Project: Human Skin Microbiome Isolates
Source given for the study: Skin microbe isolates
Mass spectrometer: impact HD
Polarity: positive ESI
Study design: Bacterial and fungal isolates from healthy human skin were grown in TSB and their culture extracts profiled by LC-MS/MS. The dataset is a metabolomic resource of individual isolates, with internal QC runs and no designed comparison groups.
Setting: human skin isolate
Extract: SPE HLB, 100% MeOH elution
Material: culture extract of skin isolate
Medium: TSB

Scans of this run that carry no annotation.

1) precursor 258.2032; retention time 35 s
70.032 = 115
84.050 = 109
86.029 = 107
86.066 = 59
98.946 = 50
110.043 = 122
114.064 = 999
115.067 = 49
120.055 = 65
128.081 = 136
129.077 = 59
185.144 = 41
241.175 = 42
258.202 = 105

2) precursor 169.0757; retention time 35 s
70.032 = 999
72.011 = 204
80.017 = 44
96.051 = 254
98.031 = 291
104.029 = 47
121.056 = 45
124.049 = 56
134.034 = 83
141.079 = 77
152.047 = 52
154.050 = 64
167.061 = 39
169.075 = 465

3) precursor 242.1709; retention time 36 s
84.050 = 369
85.008 = 159
86.065 = 303
112.048 = 261
113.007 = 207
113.080 = 615
125.045 = 108
141.078 = 999
152.121 = 456
169.076 = 108
170.083 = 189
181.077 = 255
197.145 = 503
225.143 = 882

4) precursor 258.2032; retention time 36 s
70.032 = 191
84.050 = 178
86.029 = 89
86.065 = 95
98.946 = 107
110.043 = 191
114.064 = 999
115.064 = 61
120.054 = 62
127.061 = 64
128.081 = 166
129.078 = 75
147.090 = 67
258.203 = 107

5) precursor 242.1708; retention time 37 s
84.049 = 475
85.008 = 224
86.065 = 303
96.051 = 125
112.048 = 283
113.007 = 253
113.080 = 696
114.015 = 104
141.078 = 999
152.120 = 495
169.075 = 115
170.083 = 191
197.145 = 602
225.142 = 874

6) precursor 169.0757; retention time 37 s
70.032 = 999
72.011 = 208
96.051 = 215
98.030 = 185
108.040 = 135
109.048 = 163
121.052 = 140
130.038 = 150
134.034 = 342
139.099 = 91
141.079 = 170
152.047 = 151
154.050 = 101
169.076 = 549

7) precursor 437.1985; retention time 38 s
70.032 = 276
110.043 = 121
115.059 = 73
127.060 = 147
136.051 = 882
137.054 = 89
155.059 = 123
156.054 = 126
169.113 = 61
203.084 = 999
204.087 = 119
207.094 = 214
212.122 = 128
269.146 = 71

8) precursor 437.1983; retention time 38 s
70.032 = 269
110.043 = 103
115.059 = 71
127.061 = 115
129.077 = 53
136.051 = 893
137.054 = 90
155.059 = 134
156.054 = 120
203.084 = 999
204.088 = 113
207.094 = 242
212.122 = 138
269.146 = 57

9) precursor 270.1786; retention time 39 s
70.031 = 50
86.066 = 44
98.031 = 280
113.080 = 68
136.037 = 52
138.104 = 125
141.078 = 135
166.101 = 154
183.129 = 804
184.132 = 75
211.126 = 999
212.130 = 91
253.148 = 40
270.179 = 167

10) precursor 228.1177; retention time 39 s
70.032 = 83
84.049 = 119
85.009 = 259
86.066 = 102
96.051 = 122
113.007 = 84
113.080 = 569
120.055 = 75
141.078 = 999
142.080 = 48
159.069 = 319
169.075 = 178
183.129 = 46
211.090 = 152

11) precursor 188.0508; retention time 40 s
91.024 = 195
103.026 = 32
115.027 = 392
116.032 = 65
117.031 = 169
118.038 = 999
119.042 = 60
128.025 = 26
142.041 = 246
143.049 = 701
144.056 = 264
146.036 = 265
155.038 = 26
170.038 = 97

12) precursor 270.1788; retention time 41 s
84.050 = 39
86.065 = 43
98.031 = 262
110.034 = 46
113.080 = 66
138.103 = 109
141.078 = 125
166.101 = 129
183.129 = 727
184.133 = 77
211.126 = 999
212.129 = 89
253.150 = 56
270.178 = 137

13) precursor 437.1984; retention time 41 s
70.032 = 235
110.043 = 201
115.059 = 84
127.061 = 189
129.076 = 93
136.051 = 782
155.058 = 180
156.054 = 198
188.051 = 234
203.084 = 999
204.088 = 99
207.094 = 220
212.121 = 203
269.148 = 92

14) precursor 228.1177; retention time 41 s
70.032 = 118
84.049 = 107
85.008 = 310
86.065 = 154
96.052 = 119
110.043 = 66
113.007 = 101
113.080 = 642
120.054 = 65
141.078 = 999
142.081 = 66
159.069 = 352
169.075 = 189
211.090 = 143

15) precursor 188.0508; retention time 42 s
91.024 = 251
103.026 = 23
115.027 = 464
116.033 = 83
117.031 = 207
118.038 = 999
119.042 = 50
128.025 = 24
142.041 = 261
143.049 = 742
144.056 = 223
146.036 = 253
155.038 = 30
170.038 = 88

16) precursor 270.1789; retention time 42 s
70.032 = 41
86.065 = 47
98.031 = 260
110.034 = 44
113.080 = 66
138.103 = 130
141.078 = 127
166.101 = 162
183.129 = 767
184.133 = 68
211.126 = 999
212.129 = 104
253.152 = 51
270.179 = 149

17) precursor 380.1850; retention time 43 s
84.012 = 72
84.049 = 42
86.065 = 134
110.043 = 999
111.046 = 63
120.054 = 72
129.077 = 75
136.051 = 67
156.054 = 905
157.056 = 106
188.050 = 85
197.110 = 151
269.147 = 44
380.185 = 140

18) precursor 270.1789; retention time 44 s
70.032 = 40
86.065 = 50
98.031 = 265
110.036 = 39
113.081 = 87
138.103 = 113
141.078 = 133
166.101 = 156
183.129 = 845
184.132 = 79
211.126 = 999
212.129 = 113
253.151 = 51
270.179 = 156

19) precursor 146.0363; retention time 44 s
65.005 = 55
89.007 = 53
90.016 = 62
91.024 = 999
115.027 = 269
116.032 = 86
117.030 = 832
118.038 = 694
119.042 = 58
127.028 = 48
128.025 = 62
142.039 = 57
143.049 = 431
144.057 = 320

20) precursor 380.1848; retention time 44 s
70.032 = 48
84.013 = 43
84.049 = 54
86.065 = 124
110.043 = 891
111.046 = 65
120.054 = 47
129.078 = 83
136.051 = 74
156.054 = 999
157.057 = 73
188.052 = 57
197.110 = 167
380.184 = 166

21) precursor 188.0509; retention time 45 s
91.024 = 267
115.027 = 466
116.032 = 83
117.031 = 210
118.038 = 999
119.042 = 52
127.028 = 29
128.025 = 24
142.041 = 266
143.049 = 766
144.056 = 220
146.036 = 235
155.037 = 29
170.039 = 89

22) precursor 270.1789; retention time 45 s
70.032 = 38
86.066 = 39
98.031 = 294
110.036 = 41
113.080 = 79
138.104 = 131
141.079 = 142
166.101 = 149
183.129 = 811
184.132 = 90
211.126 = 999
212.129 = 104
253.150 = 39
270.179 = 160

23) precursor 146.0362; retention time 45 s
65.003 = 54
89.007 = 81
91.024 = 999
103.025 = 48
115.027 = 244
116.031 = 58
117.031 = 848
118.038 = 655
127.029 = 57
128.024 = 73
142.040 = 59
143.049 = 354
144.056 = 342
146.038 = 38

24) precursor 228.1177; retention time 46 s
70.031 = 70
84.050 = 110
85.008 = 286
86.066 = 152
96.051 = 127
113.007 = 125
113.080 = 717
114.084 = 42
124.049 = 43
141.078 = 999
142.082 = 56
159.069 = 92
169.075 = 152
211.090 = 160

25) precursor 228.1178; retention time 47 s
70.031 = 68
84.049 = 109
85.008 = 211
86.065 = 130
96.051 = 114
113.007 = 121
113.080 = 610
114.082 = 33
120.055 = 30
141.078 = 999
142.081 = 33
159.070 = 48
169.075 = 133
211.090 = 157

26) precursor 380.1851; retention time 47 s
84.013 = 65
86.065 = 143
110.043 = 861
111.046 = 56
129.078 = 44
136.051 = 52
146.036 = 40
156.054 = 999
157.057 = 78
173.108 = 46
188.050 = 38
197.109 = 203
269.148 = 46
380.186 = 134

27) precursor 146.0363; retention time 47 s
89.008 = 77
90.016 = 79
91.024 = 999
92.028 = 49
103.026 = 43
115.027 = 249
116.030 = 77
117.030 = 803
118.038 = 748
128.026 = 45
142.040 = 39
143.049 = 353
144.056 = 325
146.036 = 37

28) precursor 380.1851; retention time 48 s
84.013 = 44
86.066 = 108
95.031 = 29
110.043 = 773
111.047 = 67
129.041 = 32
129.077 = 39
136.051 = 38
156.054 = 999
157.057 = 62
173.107 = 30
197.109 = 178
269.147 = 34
380.184 = 159

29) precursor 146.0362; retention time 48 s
65.004 = 48
89.010 = 61
90.014 = 62
91.024 = 999
92.026 = 39
103.024 = 39
115.027 = 263
116.028 = 91
117.030 = 818
118.038 = 676
128.023 = 62
142.042 = 57
143.049 = 347
144.056 = 292

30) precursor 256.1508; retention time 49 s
70.032 = 808
84.049 = 341
86.066 = 150
110.043 = 249
127.061 = 728
129.077 = 400
130.060 = 460
147.089 = 701
155.059 = 350
183.129 = 473
195.094 = 323
226.139 = 191
244.150 = 999
245.154 = 137

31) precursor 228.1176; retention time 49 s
70.032 = 77
84.049 = 281
85.008 = 269
86.066 = 139
96.051 = 111
113.006 = 96
113.080 = 713
120.054 = 53
124.049 = 45
129.077 = 107
141.078 = 999
159.068 = 81
169.076 = 170
211.089 = 190

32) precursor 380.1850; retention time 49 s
84.013 = 47
86.065 = 120
110.043 = 926
111.047 = 61
120.054 = 43
129.077 = 39
136.051 = 29
156.054 = 999
157.057 = 74
173.107 = 31
188.051 = 45
197.110 = 166
269.147 = 36
380.185 = 156

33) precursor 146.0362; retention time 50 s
89.008 = 60
90.015 = 65
91.024 = 999
92.027 = 48
115.027 = 300
116.029 = 84
117.030 = 772
118.038 = 566
119.041 = 51
127.029 = 48
128.025 = 43
142.041 = 50
143.048 = 336
144.056 = 274

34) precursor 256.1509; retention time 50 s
70.032 = 706
84.049 = 293
86.065 = 117
110.044 = 101
127.061 = 639
129.076 = 437
130.061 = 456
147.089 = 642
155.059 = 315
183.129 = 390
195.093 = 209
211.126 = 103
226.138 = 179
244.150 = 999

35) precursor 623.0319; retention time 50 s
289.930 = 65
331.943 = 119
351.950 = 79
393.964 = 190
413.970 = 132
415.965 = 122
455.983 = 203
457.978 = 64
475.989 = 203
477.985 = 351
540.004 = 999
541.006 = 99
558.015 = 324
623.031 = 832

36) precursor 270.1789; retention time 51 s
70.031 = 28
86.065 = 59
98.031 = 302
110.033 = 62
113.080 = 86
138.103 = 146
141.078 = 133
166.101 = 169
183.129 = 831
184.133 = 79
211.126 = 999
212.129 = 88
253.151 = 53
270.179 = 150

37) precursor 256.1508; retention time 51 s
70.032 = 736
84.049 = 341
86.066 = 130
127.061 = 642
129.077 = 417
130.061 = 456
147.089 = 670
155.059 = 268
183.129 = 426
195.094 = 132
209.110 = 100
226.139 = 168
244.150 = 999
245.154 = 110

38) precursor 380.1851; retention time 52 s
84.013 = 73
86.066 = 112
110.043 = 932
111.046 = 66
127.061 = 51
129.077 = 54
146.035 = 45
156.054 = 999
157.056 = 65
173.107 = 59
188.051 = 70
197.109 = 162
198.111 = 38
380.186 = 118

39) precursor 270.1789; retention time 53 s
70.032 = 28
86.066 = 54
98.031 = 308
110.032 = 56
113.080 = 86
138.103 = 140
141.078 = 141
166.101 = 155
183.129 = 790
184.132 = 74
211.126 = 999
212.129 = 96
253.151 = 48
270.178 = 156

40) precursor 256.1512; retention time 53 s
70.032 = 711
84.050 = 369
86.066 = 126
110.044 = 79
127.061 = 590
129.076 = 342
130.061 = 446
147.089 = 631
155.059 = 285
183.128 = 404
195.093 = 154
226.138 = 151
244.150 = 999
245.153 = 81

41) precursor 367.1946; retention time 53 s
70.031 = 211
84.013 = 316
110.043 = 898
129.077 = 742
130.025 = 505
147.053 = 328
156.056 = 274
181.077 = 922
188.050 = 427
209.074 = 594
231.108 = 999
232.112 = 171
249.083 = 385
284.122 = 539

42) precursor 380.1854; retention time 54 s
70.032 = 58
84.012 = 61
86.065 = 157
110.044 = 949
111.047 = 54
120.055 = 65
129.077 = 108
136.052 = 56
156.054 = 999
157.058 = 67
171.054 = 48
173.109 = 59
197.111 = 131
380.185 = 107

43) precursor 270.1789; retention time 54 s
86.065 = 57
98.030 = 292
110.033 = 53
113.080 = 85
138.103 = 131
141.078 = 157
166.101 = 151
182.145 = 28
183.129 = 829
184.132 = 85
211.126 = 999
212.129 = 89
253.151 = 53
270.178 = 152

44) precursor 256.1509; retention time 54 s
70.032 = 717
84.049 = 347
86.065 = 112
127.061 = 577
129.077 = 356
130.061 = 401
147.089 = 604
155.059 = 304
183.129 = 364
195.092 = 106
209.111 = 68
226.138 = 167
244.150 = 999
245.154 = 91

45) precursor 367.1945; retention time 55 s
70.032 = 199
84.013 = 272
84.049 = 163
110.044 = 952
129.077 = 819
130.025 = 541
147.053 = 386
156.055 = 229
181.077 = 914
188.050 = 326
209.075 = 415
231.108 = 999
249.083 = 335
284.122 = 699

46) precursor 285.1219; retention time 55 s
70.032 = 78
82.021 = 59
83.029 = 53
110.043 = 999
111.046 = 54
120.054 = 346
129.078 = 51
130.040 = 51
130.976 = 132
148.989 = 130
166.040 = 84
212.101 = 337
257.125 = 105
285.121 = 206

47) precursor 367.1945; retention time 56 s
70.031 = 353
84.013 = 305
110.043 = 972
129.076 = 813
130.025 = 476
147.053 = 341
156.054 = 310
181.077 = 925
188.052 = 258
209.074 = 464
231.108 = 999
249.083 = 319
266.148 = 208
284.122 = 631

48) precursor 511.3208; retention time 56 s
70.032 = 75
127.061 = 372
129.077 = 169
130.060 = 67
147.089 = 221
155.058 = 674
156.061 = 93
226.138 = 145
240.154 = 69
244.150 = 999
245.154 = 138
250.140 = 39
268.151 = 47
511.319 = 207

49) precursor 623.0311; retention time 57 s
289.931 = 63
331.944 = 127
351.950 = 83
393.963 = 222
413.970 = 154
415.967 = 142
455.982 = 207
457.979 = 63
475.989 = 245
477.985 = 413
540.003 = 999
541.005 = 94
558.015 = 338
623.032 = 854

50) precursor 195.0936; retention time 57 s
70.031 = 237
92.990 = 39
98.031 = 999
99.034 = 37
103.025 = 38
120.053 = 46
124.086 = 79
132.933 = 28
136.994 = 27
150.946 = 38
153.043 = 36
154.051 = 129
169.112 = 56
195.094 = 378

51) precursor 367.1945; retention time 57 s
70.031 = 309
84.013 = 295
84.050 = 193
110.044 = 999
129.077 = 747
130.024 = 447
147.053 = 281
156.054 = 205
181.077 = 799
209.074 = 382
231.108 = 922
232.113 = 137
249.083 = 338
284.122 = 553

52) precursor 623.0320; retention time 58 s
289.932 = 75
331.944 = 109
351.950 = 85
393.963 = 228
413.971 = 144
415.965 = 131
455.982 = 202
457.977 = 55
475.988 = 208
477.985 = 367
540.004 = 999
541.009 = 82
558.015 = 320
623.032 = 875

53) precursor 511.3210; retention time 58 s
70.033 = 71
84.049 = 47
110.044 = 43
127.061 = 433
129.077 = 146
130.061 = 69
147.089 = 193
155.059 = 636
156.061 = 81
226.138 = 133
240.154 = 59
244.150 = 999
245.152 = 153
511.320 = 201

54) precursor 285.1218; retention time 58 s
70.031 = 94
82.021 = 65
83.029 = 72
93.015 = 77
110.044 = 999
120.054 = 417
129.077 = 69
130.976 = 190
148.989 = 127
166.039 = 84
191.003 = 70
212.100 = 364
257.125 = 99
285.121 = 188

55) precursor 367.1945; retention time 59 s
70.032 = 236
84.013 = 290
110.043 = 999
129.077 = 739
130.024 = 386
147.053 = 285
156.055 = 213
176.098 = 166
181.077 = 797
209.074 = 361
231.108 = 897
232.110 = 154
249.083 = 289
284.122 = 578

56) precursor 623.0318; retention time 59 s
289.931 = 72
331.944 = 115
351.951 = 83
393.963 = 229
413.970 = 134
415.966 = 144
455.982 = 181
457.980 = 67
475.990 = 207
477.985 = 363
540.004 = 999
541.007 = 86
558.014 = 315
623.032 = 872

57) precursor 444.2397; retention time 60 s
70.032 = 164
86.065 = 93
115.059 = 51
129.076 = 87
130.024 = 180
147.053 = 555
155.059 = 54
173.107 = 284
188.051 = 53
213.070 = 80
227.085 = 125
230.097 = 290
244.114 = 999
245.118 = 155

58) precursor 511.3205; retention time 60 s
70.032 = 114
84.049 = 63
110.043 = 66
127.061 = 469
129.077 = 193
130.062 = 71
147.089 = 201
155.059 = 657
156.061 = 113
226.139 = 110
240.154 = 63
244.150 = 999
245.152 = 175
511.320 = 248

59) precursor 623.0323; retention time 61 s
289.932 = 73
331.944 = 134
351.951 = 87
393.963 = 240
413.970 = 159
415.967 = 123
455.983 = 204
457.979 = 61
475.990 = 229
477.986 = 386
540.004 = 999
541.007 = 99
558.016 = 297
623.032 = 889

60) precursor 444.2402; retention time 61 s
70.031 = 185
86.065 = 84
127.061 = 57
129.077 = 63
130.025 = 177
147.053 = 554
148.055 = 58
155.059 = 65
173.108 = 291
213.069 = 95
227.085 = 152
230.097 = 318
244.114 = 999
245.116 = 142

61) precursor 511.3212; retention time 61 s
70.032 = 132
86.065 = 69
127.061 = 504
129.077 = 228
130.060 = 78
147.089 = 187
155.059 = 663
156.059 = 109
226.139 = 113
238.104 = 65
244.150 = 999
245.154 = 170
250.139 = 62
511.321 = 200

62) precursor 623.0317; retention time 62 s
289.931 = 80
331.943 = 125
351.951 = 99
393.963 = 268
413.971 = 149
415.966 = 134
455.983 = 211
457.979 = 68
475.990 = 230
477.985 = 386
540.004 = 999
541.006 = 90
558.015 = 326
623.032 = 859

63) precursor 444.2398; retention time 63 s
70.032 = 248
86.066 = 116
110.044 = 62
127.060 = 68
129.077 = 79
130.024 = 160
147.053 = 620
155.059 = 62
173.108 = 325
213.069 = 102
227.087 = 115
230.098 = 335
244.114 = 999
245.116 = 185

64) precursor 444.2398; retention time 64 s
70.032 = 199
86.065 = 77
115.060 = 69
127.062 = 64
129.077 = 84
130.025 = 154
147.053 = 532
148.056 = 64
173.107 = 286
213.069 = 69
227.086 = 131
230.097 = 283
244.113 = 999
245.117 = 109

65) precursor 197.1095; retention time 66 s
70.031 = 500
72.046 = 222
98.030 = 305
98.947 = 200
100.047 = 149
116.958 = 238
120.055 = 387
124.086 = 553
132.934 = 138
141.114 = 208
153.043 = 238
154.051 = 999
169.111 = 226
197.108 = 392

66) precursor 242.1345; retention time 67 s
70.032 = 171
84.013 = 999
84.050 = 145
86.066 = 890
91.023 = 135
120.054 = 80
129.040 = 202
137.047 = 73
141.077 = 112
152.083 = 121
169.055 = 83
169.112 = 168
197.051 = 86
197.110 = 757

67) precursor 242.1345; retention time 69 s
70.032 = 104
84.013 = 966
84.049 = 81
86.065 = 999
91.024 = 222
98.945 = 83
120.055 = 200
129.040 = 356
130.041 = 106
141.078 = 123
152.082 = 102
169.114 = 176
197.053 = 182
197.110 = 867

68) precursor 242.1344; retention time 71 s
70.032 = 76
84.013 = 999
84.050 = 73
86.065 = 851
91.024 = 127
120.053 = 150
129.040 = 161
137.046 = 81
141.077 = 102
152.080 = 95
169.112 = 119
197.052 = 107
197.109 = 712
225.107 = 78

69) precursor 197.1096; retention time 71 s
70.031 = 630
98.031 = 434
98.946 = 171
100.048 = 183
112.001 = 148
116.958 = 116
120.054 = 169
124.086 = 561
132.933 = 125
141.114 = 128
153.043 = 188
154.050 = 999
169.112 = 460
197.108 = 363

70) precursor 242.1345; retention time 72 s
84.013 = 999
84.050 = 108
86.065 = 649
91.024 = 144
110.042 = 72
120.054 = 143
129.039 = 213
137.046 = 91
141.078 = 122
152.083 = 100
169.055 = 89
169.112 = 198
197.052 = 106
197.109 = 620

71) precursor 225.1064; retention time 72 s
68.015 = 237
84.013 = 533
84.049 = 233
86.029 = 999
86.066 = 430
92.990 = 243
114.064 = 562
130.976 = 270
134.070 = 325
136.088 = 482
153.114 = 193
170.047 = 539
182.097 = 272
199.125 = 237

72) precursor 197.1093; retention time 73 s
70.032 = 424
72.047 = 118
91.023 = 158
98.031 = 335
98.946 = 144
112.000 = 153
116.959 = 152
120.055 = 166
124.086 = 536
132.932 = 158
153.042 = 231
154.051 = 999
169.112 = 309
197.109 = 390

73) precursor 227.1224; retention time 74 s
72.011 = 150
84.049 = 138
86.029 = 999
86.066 = 240
114.064 = 524
130.977 = 143
134.070 = 132
136.087 = 324
141.077 = 137
154.100 = 147
170.047 = 253
182.098 = 180
199.124 = 278
227.122 = 843

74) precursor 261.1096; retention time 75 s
70.032 = 189
91.024 = 290
107.021 = 999
113.043 = 140
119.023 = 106
120.055 = 128
130.040 = 118
136.051 = 573
147.022 = 78
154.051 = 340
155.058 = 230
175.065 = 138
188.088 = 82
197.110 = 156

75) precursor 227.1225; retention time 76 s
68.016 = 94
72.012 = 121
84.013 = 174
86.029 = 899
86.065 = 107
114.064 = 441
136.087 = 403
141.079 = 130
143.057 = 127
154.099 = 116
170.048 = 285
182.098 = 162
199.126 = 213
227.122 = 999

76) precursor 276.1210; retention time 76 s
84.013 = 143
84.050 = 53
85.008 = 51
103.025 = 54
115.022 = 66
120.054 = 999
121.057 = 67
136.051 = 82
143.022 = 78
146.036 = 122
174.033 = 51
186.071 = 164
188.051 = 59
231.097 = 193

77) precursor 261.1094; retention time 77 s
70.032 = 131
91.024 = 189
107.021 = 999
113.043 = 159
119.022 = 126
120.055 = 101
130.040 = 61
136.051 = 592
147.021 = 73
154.051 = 362
155.058 = 254
188.087 = 90
197.109 = 114
261.110 = 85

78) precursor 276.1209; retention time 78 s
84.013 = 129
84.050 = 42
91.024 = 43
98.946 = 47
115.023 = 64
120.054 = 999
121.057 = 67
130.040 = 52
136.051 = 54
144.057 = 45
146.036 = 111
186.072 = 117
188.051 = 126
231.096 = 120

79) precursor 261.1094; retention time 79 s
70.032 = 116
91.024 = 200
107.021 = 999
113.044 = 144
119.023 = 111
120.054 = 112
130.040 = 65
136.051 = 591
154.050 = 348
155.059 = 223
175.066 = 66
188.087 = 79
197.110 = 134
261.108 = 80

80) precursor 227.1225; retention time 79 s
68.016 = 156
72.011 = 187
86.029 = 885
86.065 = 163
114.064 = 522
122.997 = 167
124.993 = 218
134.997 = 163
136.088 = 486
141.079 = 178
170.047 = 263
182.096 = 206
199.124 = 203
227.122 = 999

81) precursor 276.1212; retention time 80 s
84.013 = 138
103.025 = 75
110.045 = 37
115.024 = 55
120.054 = 999
121.057 = 74
136.051 = 42
144.056 = 52
146.037 = 106
159.069 = 39
184.054 = 39
186.071 = 136
188.051 = 129
231.096 = 166

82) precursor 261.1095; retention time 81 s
70.031 = 125
91.024 = 168
107.021 = 999
113.043 = 167
119.022 = 122
120.054 = 147
136.051 = 598
147.020 = 69
154.051 = 357
155.058 = 246
169.112 = 65
188.087 = 77
197.109 = 154
261.109 = 79

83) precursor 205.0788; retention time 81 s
91.024 = 288
103.025 = 409
105.041 = 65
114.016 = 223
115.027 = 66
117.030 = 73
118.038 = 122
120.054 = 999
121.056 = 49
130.039 = 131
131.023 = 103
132.055 = 223
132.932 = 56
146.036 = 74

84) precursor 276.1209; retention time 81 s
84.013 = 127
84.049 = 37
91.024 = 54
103.026 = 65
120.054 = 999
121.058 = 66
129.077 = 52
130.040 = 50
136.052 = 58
146.037 = 140
159.070 = 42
186.072 = 151
188.050 = 156
231.096 = 98

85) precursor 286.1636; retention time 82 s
70.032 = 999
84.050 = 258
86.065 = 346
110.043 = 399
120.054 = 122
129.077 = 192
130.977 = 253
136.049 = 122
148.989 = 164
177.034 = 140
183.035 = 246
183.128 = 495
196.044 = 125
261.107 = 172

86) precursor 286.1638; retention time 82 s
70.032 = 999
84.050 = 201
86.065 = 456
110.043 = 272
120.055 = 197
129.076 = 190
130.977 = 232
136.052 = 135
146.035 = 117
148.989 = 161
177.034 = 176
183.035 = 191
183.128 = 481
261.109 = 229

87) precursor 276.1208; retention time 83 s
84.013 = 105
98.946 = 81
103.027 = 64
115.024 = 70
118.039 = 69
120.054 = 999
121.058 = 88
130.038 = 75
136.052 = 73
144.057 = 73
146.037 = 148
186.071 = 107
188.051 = 244
231.097 = 141

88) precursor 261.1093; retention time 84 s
70.032 = 122
91.024 = 133
98.031 = 121
107.021 = 999
113.043 = 156
119.022 = 148
120.054 = 187
136.051 = 792
154.051 = 442
155.058 = 239
170.047 = 180
188.087 = 77
197.109 = 89
261.108 = 113

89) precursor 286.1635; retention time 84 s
70.032 = 999
84.050 = 326
86.066 = 410
110.043 = 400
120.054 = 212
129.077 = 352
130.976 = 422
136.051 = 289
177.034 = 293
183.036 = 266
183.129 = 440
196.042 = 220
205.049 = 211
261.110 = 320

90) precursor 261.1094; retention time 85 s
70.032 = 128
91.024 = 109
98.031 = 135
107.021 = 999
113.043 = 155
119.023 = 148
120.054 = 175
136.051 = 833
154.051 = 433
155.058 = 245
170.047 = 173
188.087 = 80
197.110 = 68
261.109 = 90

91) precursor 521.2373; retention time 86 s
70.032 = 24
107.021 = 36
120.054 = 23
136.051 = 166
155.059 = 66
197.110 = 28
233.112 = 57
261.109 = 999
262.112 = 197
263.115 = 20
